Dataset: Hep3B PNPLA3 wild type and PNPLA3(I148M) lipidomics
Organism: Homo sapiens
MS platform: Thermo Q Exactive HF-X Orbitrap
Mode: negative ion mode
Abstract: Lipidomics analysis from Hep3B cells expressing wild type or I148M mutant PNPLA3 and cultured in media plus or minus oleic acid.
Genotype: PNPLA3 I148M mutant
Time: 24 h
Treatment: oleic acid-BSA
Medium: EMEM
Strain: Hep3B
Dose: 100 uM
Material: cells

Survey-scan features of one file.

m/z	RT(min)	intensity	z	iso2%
248.9947	20.48	7.1e4	-	-
889.7509	20.48	6.1e4	-	-
210.9987	20.48	3.9e4	-	-
980.8005	20.50	1.3e5	-	-
250.1084	20.50	9.7e4	-	-
204.9400	20.50	7.5e4	-	-
214.3655	20.50	7.3e4	-	-
429.1507	20.50	5.3e4	-	-
204.9700	20.51	1.7e5	-	-
639.5934	20.51	1.0e5	1	-
977.7814	20.51	6.6e4	1	-
664.6703	20.51	4.6e4	-	-
514.4543	20.51	4.4e4	-	-
248.9450	20.53	2.8e5	-	-
334.9974	20.53	1.6e5	-	-
485.4200	20.53	9.6e4	-	-
541.4830	20.53	7.5e4	1	-
813.5981	20.53	7.2e4	-	-
471.4043	20.53	6.2e4	-	-
296.8930	20.53	5.6e4	-	-
396.9677	20.53	5.2e4	-	-
430.9288	20.53	4.8e4	-	-
308.9160	20.53	4.7e4	-	-
300.9019	20.53	4.2e4	-	-
265.9507	20.53	4.2e4	-	-
247.8123	20.53	3.8e4	-	-
719.7289	20.53	3.6e4	-	-
402.9847	20.55	1.2e5	-	-
556.5017	20.55	1.2e5	-	-
536.8841	20.55	1.1e5	-	-
468.8966	20.55	7.5e4	-	-
735.5819	20.55	7.1e4	-	-
248.9276	20.55	7.0e4	-	-
470.9721	20.55	6.3e4	-	-
538.9594	20.55	6.1e4	-	-
656.8852	20.55	6.0e4	-	-
650.6542	20.55	5.7e4	-	-
386.9398	20.55	5.3e4	-	-
367.9606	20.55	4.1e4	-	-
446.9059	20.56	1.7e5	-	-
570.5177	20.56	3.7e4	-	-
266.9324	20.57	5.5e4	-	-
713.6204	20.57	5.3e4	1	-
272.0194	20.57	4.7e4	-	-
247.8200	20.59	9.1e4	-	-
597.5463	20.59	5.2e4	-	-
995.7850	20.59	4.4e4	1	-
224.9989	20.59	3.8e4	-	-
248.8914	20.60	1.7e5	-	-
667.6239	20.60	7.5e4	1	-
203.9286	20.60	4.3e4	-	-
956.8648	20.60	4.2e4	-	-
587.4720	20.60	3.7e4	-	-
979.7979	20.62	2.3e5	1	23
238.9317	20.62	1.4e5	-	-
528.4701	20.62	1.4e5	-	-
359.0710	20.62	8.0e4	-	-
216.9808	20.62	4.5e4	-	-
363.9425	20.62	4.1e4	-	-
930.8487	20.62	3.9e4	-	-
275.0767	20.62	3.9e4	-	-
202.9285	20.63	3.3e5	-	-
958.8815	20.63	1.3e5	1	-
317.9513	20.63	7.5e4	-	-
622.6229	20.63	7.4e4	-	-
240.9286	20.63	5.0e4	-	-
248.7130	20.63	4.6e4	-	-
435.8941	20.63	4.4e4	-	-
203.9407	20.63	4.0e4	-	-
232.9145	20.63	3.6e4	-	-
404.9292	20.66	1.1e5	-	-
1031.8286	20.66	3.8e4	-	-
919.7543	20.68	6.8e4	1	62
217.0003	20.68	5.6e4	-	-
257.0519	20.68	4.7e4	-	-
1814.5620	20.69	7.5e4	1	66
268.9544	20.69	4.5e4	-	-
299.0264	20.71	5.2e4	-	-
209.9266	20.71	4.1e4	-	-
225.0074	20.72	1.3e5	-	-
1788.5482	20.72	3.9e4	1	-
242.1761	20.75	6.6e4	-	-
248.8921	20.75	5.7e4	-	-
215.0047	20.77	8.0e4	-	-
893.7387	20.77	3.9e4	1	45
227.9666	20.80	3.9e4	-	-
248.8850	20.81	1.5e5	-	-
230.9861	20.81	3.7e4	-	-
249.0303	20.83	2.0e5	-	-
429.1508	20.83	6.2e4	-	-
317.9652	20.83	4.0e4	-	-
310.9312	20.84	3.3e5	-	-
332.9220	20.84	1.2e5	-	-
214.3684	20.84	7.5e4	-	-
371.9011	20.84	7.5e4	-	-
248.9888	20.84	7.4e4	-	-
387.1025	20.84	4.5e4	-	-
238.9317	20.86	1.8e5	-	-
248.9273	20.86	7.1e4	-	-
566.5602	20.86	4.6e4	-	-
